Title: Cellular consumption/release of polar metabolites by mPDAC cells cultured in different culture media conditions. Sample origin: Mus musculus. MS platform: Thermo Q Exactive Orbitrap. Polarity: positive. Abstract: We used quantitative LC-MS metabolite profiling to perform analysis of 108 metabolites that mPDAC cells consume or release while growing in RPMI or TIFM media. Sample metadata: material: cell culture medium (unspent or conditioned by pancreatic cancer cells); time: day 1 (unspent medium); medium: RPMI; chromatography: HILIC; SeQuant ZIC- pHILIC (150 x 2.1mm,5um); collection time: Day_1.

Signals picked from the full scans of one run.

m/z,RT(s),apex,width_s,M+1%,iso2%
213.094,482,2.0e5,30,-,-
162.562,482,2.0e5,15,-,-
111.360,482,1.9e5,18,-,-
119.328,482,1.8e5,8,-,-
184.730,482,1.8e5,18,-,-
167.053,482,1.8e5,13,-,-
179.951,482,1.7e5,18,-,-
232.648,482,1.7e5,21,-,-
188.446,482,1.7e5,22,-,-
73.611,482,1.6e5,15,-,-
98.831,482,1.6e5,13,-,-
79.115,482,1.4e5,14,-,-
754.027,482,1.4e5,6,-,-
176.483,482,1.3e5,22,-,-
115.618,482,1.3e5,24,-,-
173.116,482,1.2e5,13,-,-
82.647,482,1.2e5,18,-,-
72.699,482,1.2e5,14,-,-
75.486,482,1.1e5,14,-,-
121.098,483,4.2e5,9,-,-
354.203,483,3.9e5,14,-,-
306.031,483,3.1e5,8,-,-
294.447,483,2.6e5,15,-,-
159.626,483,2.6e5,14,-,-
159.506,483,2.5e5,13,-,-
350.414,483,2.2e5,20,-,-
168.776,483,2.1e5,15,-,-
138.054,483,2.1e5,17,-,-
256.782,483,2.0e5,21,-,-
109.809,483,1.7e5,14,-,-
85.237,483,1.7e5,9,-,-
188.444,483,1.6e5,22,-,-
85.215,483,1.6e5,12,-,-
74.246,483,1.6e5,13,-,-
74.228,483,1.6e5,15,-,-
144.157,483,1.6e5,17,-,-
271.362,483,1.6e5,20,-,-
167.057,483,1.6e5,13,-,-
98.001,483,1.6e5,20,-,-
158.611,483,1.6e5,17,-,-
